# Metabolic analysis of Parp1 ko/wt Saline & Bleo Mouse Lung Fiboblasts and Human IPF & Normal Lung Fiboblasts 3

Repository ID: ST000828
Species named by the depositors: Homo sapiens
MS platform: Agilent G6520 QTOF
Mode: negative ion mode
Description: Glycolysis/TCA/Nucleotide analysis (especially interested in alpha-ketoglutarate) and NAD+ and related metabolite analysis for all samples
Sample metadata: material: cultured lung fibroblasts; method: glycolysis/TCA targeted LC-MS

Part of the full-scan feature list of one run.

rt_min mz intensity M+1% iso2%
16.62 276.931 5.2e2 - -
16.64 329.029 7.7e2 - -
16.65 176.044 1.0e3 - -
16.65 195.032 7.5e2 - -
16.67 257.923 8.8e2 - -
16.67 235.181 7.1e2 - -
16.67 211.929 5.0e2 - -
16.70 116.927 6.6e2 - -
16.70 197.806 6.6e2 - -
16.70 263.049 5.7e2 - -
16.70 1034.994 5.6e2 - -
16.72 332.914 7.6e2 - -
16.72 195.906 5.8e2 - -
16.72 212.930 5.2e2 - -
16.74 223.020 6.1e2 - -
16.75 487.285 1.1e3 - -
16.75 143.108 7.6e2 - -
16.75 635.354 6.7e2 - -
16.75 856.987 5.8e2 - -
16.75 305.022 5.8e2 - -
16.75 199.167 5.5e2 - -
16.75 274.049 5.5e2 - -
16.75 513.293 5.1e2 - -
16.77 121.031 9.2e2 - -
16.77 168.989 7.0e2 - -
16.77 176.895 6.3e2 - -
16.77 325.018 5.7e2 - -
16.77 176.985 5.4e2 - -
16.79 173.079 5.5e2 - -
16.80 174.042 9.1e2 - -
16.80 135.894 5.3e2 - -
16.80 269.239 5.0e2 - -
16.82 174.045 1.0e3 - -
16.82 489.281 9.1e2 - -
16.82 470.256 5.9e2 - -
16.82 177.039 5.7e2 - -
16.82 235.042 5.6e2 - -
16.84 154.994 8.2e2 - -
16.84 281.247 6.7e2 - -
16.84 129.052 5.7e2 - -
16.84 162.836 5.0e2 - -
16.85 111.007 5.0e2 - -
16.87 187.094 1.0e3 - -
16.87 503.271 5.7e2 - -
16.89 162.839 5.8e2 - -
16.92 193.051 1.0e3 - -
16.92 238.981 7.2e2 - -
16.92 99.007 5.1e2 - -
16.94 116.007 9.6e2 - -
16.94 121.034 7.0e2 - -
16.95 187.097 8.8e2 - -
16.95 130.086 6.5e2 - -
16.97 274.027 9.9e2 - -
16.97 299.007 7.0e2 - -
16.99 176.982 6.0e2 - -
17.00 755.980 1.1e3 - -
17.00 315.965 8.5e2 - -
17.00 564.042 6.3e2 - -
17.02 115.071 9.8e2 - -
17.02 367.086 7.7e2 - -
17.02 129.018 6.1e2 - -
17.02 255.821 5.5e2 - -
17.02 489.287 5.0e2 - -
17.04 198.953 6.2e2 - -
17.04 635.347 6.0e2 - -
17.04 709.937 5.3e2 - -
17.05 462.941 8.3e2 - -
17.05 353.069 6.4e2 - -
17.05 253.213 6.2e2 - -
17.05 978.973 5.4e2 - -
17.09 371.019 1.0e3 - -
17.09 448.993 9.6e2 - -
17.09 176.043 8.3e2 - -
17.09 392.942 7.7e2 - -
17.09 429.009 6.6e2 - -
17.09 281.248 5.8e2 - -
17.10 267.043 9.6e2 - -
17.10 712.135 9.3e2 - -
17.12 249.031 1.1e3 - -
17.12 299.006 1.0e3 - -
17.12 678.093 7.3e2 - -
17.12 78.958 6.8e2 - -
17.12 199.171 6.2e2 - -
17.12 697.144 5.9e2 - -
17.12 407.044 5.4e2 - -
17.12 421.004 5.0e2 - -
17.14 322.997 1.0e3 - -
17.14 103.003 7.8e2 - -
17.14 74.022 7.2e2 - -
17.14 235.180 6.9e2 - -
17.14 482.974 6.7e2 - -
17.14 511.017 5.2e2 - -
17.15 374.999 5.5e2 - -
17.15 142.020 5.3e2 - -
17.17 346.995 1.1e3 - -
17.17 305.020 9.3e2 - -
17.17 193.048 8.8e2 - -
17.17 541.033 5.4e2 - -
17.18 309.990 6.6e2 - -
17.20 145.014 8.8e2 - -
